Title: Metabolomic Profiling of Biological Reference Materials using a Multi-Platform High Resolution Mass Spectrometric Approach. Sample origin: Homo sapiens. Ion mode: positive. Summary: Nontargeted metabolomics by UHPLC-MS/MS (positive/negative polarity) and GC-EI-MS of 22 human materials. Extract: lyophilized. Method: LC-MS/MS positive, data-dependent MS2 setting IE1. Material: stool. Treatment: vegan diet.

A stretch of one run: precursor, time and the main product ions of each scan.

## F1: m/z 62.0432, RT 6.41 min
strong (>30%): 62.043
weak (<5%): 50.031 52.211 57.504

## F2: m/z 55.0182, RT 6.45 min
strong (>30%): 53.003 53.039
medium (5-30%): 55.018
weak (<5%): 51.023

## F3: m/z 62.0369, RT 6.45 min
strong (>30%): 62.037
weak (<5%): 52.678 54.062 57.822

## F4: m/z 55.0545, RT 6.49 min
strong (>30%): 53.039 55.055
medium (5-30%): 53.003
weak (<5%): 51.023

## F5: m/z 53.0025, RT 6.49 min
strong (>30%): 53.003
weak (<5%): 50.016 51.023

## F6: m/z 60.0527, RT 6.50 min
strong (>30%): 60.053
weak (<5%): 54.006

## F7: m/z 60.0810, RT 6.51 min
strong (>30%): 60.045 60.053 60.081

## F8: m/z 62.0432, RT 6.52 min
strong (>30%): 62.043
weak (<5%): 57.601

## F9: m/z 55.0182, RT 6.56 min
strong (>30%): 53.003 53.039
medium (5-30%): 55.018

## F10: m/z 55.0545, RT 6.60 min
strong (>30%): 53.039 55.055
medium (5-30%): 53.003

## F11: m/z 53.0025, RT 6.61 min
strong (>30%): 53.003
weak (<5%): 50.015 51.023

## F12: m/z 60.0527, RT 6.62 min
strong (>30%): 60.045 60.053 60.081

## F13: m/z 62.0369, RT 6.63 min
strong (>30%): 62.037
weak (<5%): 55.015 56.113

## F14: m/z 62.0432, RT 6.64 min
strong (>30%): 62.037 62.043
medium (5-30%): 62.032

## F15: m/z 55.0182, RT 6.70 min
strong (>30%): 53.003 53.039
medium (5-30%): 55.018

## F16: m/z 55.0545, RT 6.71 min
strong (>30%): 53.039 55.055
medium (5-30%): 53.003
weak (<5%): 51.023

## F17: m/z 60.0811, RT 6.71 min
strong (>30%): 60.081
weak (<5%): 54.006

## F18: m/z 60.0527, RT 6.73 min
strong (>30%): 60.053
weak (<5%): 54.006

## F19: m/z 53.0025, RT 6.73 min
strong (>30%): 53.003
weak (<5%): 50.016 51.023

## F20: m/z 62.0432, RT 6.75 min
strong (>30%): 62.037 62.043
medium (5-30%): 62.032
weak (<5%): 61.655

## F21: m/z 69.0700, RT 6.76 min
strong (>30%): 53.003
medium (5-30%): 69.070

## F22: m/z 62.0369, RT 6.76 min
strong (>30%): 62.037 62.043
medium (5-30%): 62.032
weak (<5%): 61.026

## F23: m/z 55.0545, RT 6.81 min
strong (>30%): 53.039 55.055
medium (5-30%): 53.003
weak (<5%): 51.023

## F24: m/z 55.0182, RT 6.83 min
strong (>30%): 53.003 53.039
medium (5-30%): 55.018
weak (<5%): 51.023

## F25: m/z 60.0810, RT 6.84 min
strong (>30%): 60.081
weak (<5%): 54.006

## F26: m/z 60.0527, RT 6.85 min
strong (>30%): 60.053
weak (<5%): 54.006

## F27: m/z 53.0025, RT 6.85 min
strong (>30%): 53.003
weak (<5%): 50.015 51.023

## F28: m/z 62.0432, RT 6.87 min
strong (>30%): 62.043
weak (<5%): 51.662

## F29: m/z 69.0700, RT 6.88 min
strong (>30%): 53.003
medium (5-30%): 69.070

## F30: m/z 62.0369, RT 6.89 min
strong (>30%): 62.037 62.043
medium (5-30%): 62.032
weak (<5%): 61.108 62.359

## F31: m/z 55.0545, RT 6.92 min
strong (>30%): 53.039 55.055
medium (5-30%): 53.003
weak (<5%): 51.023

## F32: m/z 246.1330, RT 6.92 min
strong (>30%): 200.128 228.123 246.132
medium (5-30%): 86.096 131.058 182.117 210.112 218.139

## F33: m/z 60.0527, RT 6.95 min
strong (>30%): 60.053
weak (<5%): 54.006

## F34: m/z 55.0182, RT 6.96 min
strong (>30%): 53.003 53.039
medium (5-30%): 55.018

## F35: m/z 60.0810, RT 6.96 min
strong (>30%): 60.081
weak (<5%): 54.006

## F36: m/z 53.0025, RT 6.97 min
strong (>30%): 53.003
weak (<5%): 50.015 51.023

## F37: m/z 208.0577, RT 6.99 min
strong (>30%): 208.056
medium (5-30%): 65.990 70.887 119.016 143.920 162.067 162.091 189.990 190.108

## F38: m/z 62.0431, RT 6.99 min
strong (>30%): 62.043
weak (<5%): 56.043 59.521

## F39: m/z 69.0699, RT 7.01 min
strong (>30%): 53.003 69.070

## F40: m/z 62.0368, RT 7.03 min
strong (>30%): 62.037 62.043
medium (5-30%): 62.032

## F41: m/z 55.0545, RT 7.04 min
strong (>30%): 53.039 55.055
medium (5-30%): 53.003
weak (<5%): 51.023

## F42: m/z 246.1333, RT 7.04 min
strong (>30%): 200.128 228.123 246.132
medium (5-30%): 86.096 131.058 182.118 210.111 218.138
weak (<5%): 164.107

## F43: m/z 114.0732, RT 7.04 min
strong (>30%): 72.937 90.948 91.057
medium (5-30%): 72.081 73.047 108.958

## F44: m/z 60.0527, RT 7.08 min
strong (>30%): 60.053
weak (<5%): 54.006

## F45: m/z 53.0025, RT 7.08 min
strong (>30%): 53.003
weak (<5%): 50.015 51.023

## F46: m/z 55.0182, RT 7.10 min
strong (>30%): 53.003 53.039
medium (5-30%): 55.018
weak (<5%): 51.023

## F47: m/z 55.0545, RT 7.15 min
strong (>30%): 53.039 55.055
medium (5-30%): 53.003
weak (<5%): 51.023 53.014

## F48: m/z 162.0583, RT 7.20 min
strong (>30%): 58.065 116.053 145.032 162.055
medium (5-30%): 58.995 73.011 76.022 86.990 99.026 105.000

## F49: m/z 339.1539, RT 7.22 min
strong (>30%): 339.155
weak (<5%): 68.943 84.081 116.070 130.086 279.135 295.128 310.387 321.143

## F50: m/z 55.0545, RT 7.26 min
strong (>30%): 53.039 55.055
medium (5-30%): 53.003
weak (<5%): 53.014

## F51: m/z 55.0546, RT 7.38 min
strong (>30%): 53.039 55.055
medium (5-30%): 53.003
weak (<5%): 51.023

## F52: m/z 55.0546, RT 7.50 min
strong (>30%): 53.039 55.055
medium (5-30%): 53.003
weak (<5%): 51.023

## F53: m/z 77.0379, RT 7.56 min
strong (>30%): 51.023 77.039
medium (5-30%): 50.015 53.039

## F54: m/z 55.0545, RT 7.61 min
strong (>30%): 53.039 55.055
medium (5-30%): 53.003

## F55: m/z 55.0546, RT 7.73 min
strong (>30%): 53.039 55.055
medium (5-30%): 53.003
weak (<5%): 51.023

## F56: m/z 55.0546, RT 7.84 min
strong (>30%): 53.039 55.055
medium (5-30%): 53.003
weak (<5%): 51.023

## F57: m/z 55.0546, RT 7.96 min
strong (>30%): 53.039 55.055
medium (5-30%): 53.003

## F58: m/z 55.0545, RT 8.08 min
strong (>30%): 53.039 55.055
medium (5-30%): 53.003
weak (<5%): 51.023

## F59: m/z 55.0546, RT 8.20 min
strong (>30%): 53.039 55.055
medium (5-30%): 53.003

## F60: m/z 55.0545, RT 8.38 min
strong (>30%): 53.039 55.055
medium (5-30%): 53.003
weak (<5%): 51.023 53.014

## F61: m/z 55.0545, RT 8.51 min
strong (>30%): 53.039 55.055
medium (5-30%): 53.003

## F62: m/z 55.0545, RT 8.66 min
strong (>30%): 53.039 55.055
medium (5-30%): 53.003
weak (<5%): 51.023

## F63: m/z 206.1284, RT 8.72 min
strong (>30%): 206.130
medium (5-30%): 116.053 188.034
weak (<5%): 89.943 132.044 137.060 160.075 164.071 165.055 178.088

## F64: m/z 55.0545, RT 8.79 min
strong (>30%): 53.039 55.055
medium (5-30%): 53.003
weak (<5%): 51.023

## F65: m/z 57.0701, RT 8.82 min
strong (>30%): 53.003

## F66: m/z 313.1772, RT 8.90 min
strong (>30%): 122.060 123.044 196.110 211.107 249.161 267.132 295.096 295.128 295.165 295.205

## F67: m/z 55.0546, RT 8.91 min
strong (>30%): 53.039 55.055
medium (5-30%): 53.003
weak (<5%): 51.023

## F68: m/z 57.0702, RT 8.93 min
strong (>30%): 53.003

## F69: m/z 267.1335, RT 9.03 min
strong (>30%): 267.136
medium (5-30%): 148.112 191.118 192.102 201.102 203.118 219.113 221.129 231.113 249.122

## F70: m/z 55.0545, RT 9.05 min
strong (>30%): 53.039 55.055
medium (5-30%): 53.003
weak (<5%): 51.023

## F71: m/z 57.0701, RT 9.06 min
strong (>30%): 53.003

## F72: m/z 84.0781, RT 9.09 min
strong (>30%): 56.050 84.081
medium (5-30%): 56.985 57.952

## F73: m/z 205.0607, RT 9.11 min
strong (>30%): 183.078 205.062
medium (5-30%): 139.051 161.064

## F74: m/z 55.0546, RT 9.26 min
strong (>30%): 53.039 55.055
medium (5-30%): 53.003

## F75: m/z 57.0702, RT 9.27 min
strong (>30%): 53.003

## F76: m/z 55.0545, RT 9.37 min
strong (>30%): 53.039 55.055
medium (5-30%): 53.003
weak (<5%): 51.023

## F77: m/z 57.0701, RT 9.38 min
strong (>30%): 53.003
medium (5-30%): 55.055

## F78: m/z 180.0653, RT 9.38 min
strong (>30%): 105.034 180.063
medium (5-30%): 94.065 106.065 110.060 124.076 134.060 138.055 152.070 162.091

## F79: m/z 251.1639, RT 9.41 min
strong (>30%): 233.153 251.167
medium (5-30%): 81.070 105.070 107.086 173.133 193.122 205.158 207.138 215.143

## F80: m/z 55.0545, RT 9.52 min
strong (>30%): 53.039 55.055
medium (5-30%): 53.003
weak (<5%): 51.023

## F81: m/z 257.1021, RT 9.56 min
strong (>30%): 138.032 147.038 160.046 182.059 204.072 257.103
medium (5-30%): 89.060 205.016 226.085 235.090

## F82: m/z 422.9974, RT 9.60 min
strong (>30%): 422.998
medium (5-30%): 221.019 223.015 240.982 242.979
weak (<5%): 205.005 213.929 307.182 389.107

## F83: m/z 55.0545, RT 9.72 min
strong (>30%): 53.039 55.055
medium (5-30%): 53.003
weak (<5%): 51.194

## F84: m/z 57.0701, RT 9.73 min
strong (>30%): 53.003

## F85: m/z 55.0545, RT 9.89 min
strong (>30%): 53.039 55.055
medium (5-30%): 53.003
weak (<5%): 51.023

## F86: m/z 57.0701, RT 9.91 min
strong (>30%): 53.002

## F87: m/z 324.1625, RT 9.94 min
strong (>30%): 164.071 165.074 182.081 183.085
medium (5-30%): 124.076 125.079 239.095 257.106 301.095 307.135

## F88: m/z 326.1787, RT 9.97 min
strong (>30%): 164.071 165.074 182.081 183.085 326.178
medium (5-30%): 126.092 127.095 270.115 280.136 308.112

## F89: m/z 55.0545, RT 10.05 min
strong (>30%): 53.039 55.055
medium (5-30%): 53.003
weak (<5%): 51.023

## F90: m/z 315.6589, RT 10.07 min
strong (>30%): 315.658
medium (5-30%): 293.143
weak (<5%): 89.060 196.086 218.098 233.070 240.111 262.125 271.130 277.096

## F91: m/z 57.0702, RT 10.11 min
strong (>30%): 53.003

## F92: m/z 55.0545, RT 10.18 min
strong (>30%): 53.039 55.055
medium (5-30%): 53.003
weak (<5%): 53.014

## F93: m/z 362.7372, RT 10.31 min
strong (>30%): 77.932 78.044 89.060

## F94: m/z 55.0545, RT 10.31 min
strong (>30%): 53.039 55.055
medium (5-30%): 53.003

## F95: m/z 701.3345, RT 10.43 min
strong (>30%): 347.157 377.168

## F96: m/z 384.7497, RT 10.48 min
strong (>30%): 82.936 89.060 133.086

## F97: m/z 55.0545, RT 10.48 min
strong (>30%): 53.039 55.055
medium (5-30%): 53.003
weak (<5%): 51.023

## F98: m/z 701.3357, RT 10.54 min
strong (>30%): 347.157 377.168
medium (5-30%): 77.932 204.063 252.084 484.245
weak (<5%): 234.074 331.163

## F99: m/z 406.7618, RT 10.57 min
strong (>30%): 89.060 133.086
medium (5-30%): 87.044

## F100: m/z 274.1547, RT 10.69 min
strong (>30%): 274.153
medium (5-30%): 146.096 214.180
weak (<5%): 228.101 256.143 257.137
